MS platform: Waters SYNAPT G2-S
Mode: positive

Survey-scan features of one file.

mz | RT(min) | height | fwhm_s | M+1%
325.138 | 5.06 | 5.3e2 | 5 | -
551.631 | 5.06 | 3.9e2 | 24 | -
158.117 | 5.06 | 3.7e2 | 19 | -
334.337 | 5.08 | 1.4e3 | 22 | -
362.369 | 5.08 | 1.0e3 | 22 | -
130.050 | 5.08 | 9.0e2 | 13 | -
707.135 | 5.08 | 3.8e2 | 15 | -
758.218 | 5.10 | 1.4e3 | 21 | 63
284.331 | 5.10 | 1.1e3 | 21 | -
686.198 | 5.10 | 6.8e2 | 15 | -
148.096 | 5.10 | 5.4e2 | 7 | -
262.164 | 5.11 | 1.4e3 | 7 | 11
832.238 | 5.11 | 8.3e2 | 24 | 75
123.055 | 5.11 | 7.4e2 | 9 | -
190.024 | 5.11 | 4.7e2 | 9 | -
761.211 | 5.11 | 4.5e2 | 14 | -
255.070 | 5.11 | 3.5e2 | 10 | -
241.154 | 5.14 | 1.5e3 | 18 | -
228.144 | 5.14 | 8.5e2 | 6 | -
211.069 | 5.14 | 8.1e2 | 9 | -
205.998 | 5.14 | 7.5e2 | 11 | -
130.086 | 5.16 | 1.7e3 | 11 | 9
213.098 | 5.16 | 6.9e2 | 5 | -
431.095 | 5.16 | 6.1e2 | 8 | 26
104.070 | 5.16 | 5.7e2 | 10 | -
255.063 | 5.16 | 5.4e2 | 6 | -
388.392 | 5.16 | 5.4e2 | 22 | -
188.128 | 5.16 | 4.8e2 | 10 | -
248.149 | 5.18 | 1.2e3 | 10 | 16
759.220 | 5.18 | 1.1e3 | 15 | 71
685.201 | 5.18 | 8.5e2 | 21 | -
228.053 | 5.18 | 4.2e2 | 8 | -
185.958 | 5.18 | 4.0e2 | 10 | -
206.102 | 5.18 | 3.7e2 | 12 | -
285.155 | 5.19 | 1.1e3 | 8 | -
108.011 | 5.19 | 8.4e2 | 8 | -
245.123 | 5.19 | 5.0e2 | 7 | -
140.002 | 5.19 | 4.8e2 | 20 | -
166.072 | 5.19 | 4.3e2 | 7 | -
340.101 | 5.19 | 3.8e2 | 13 | -
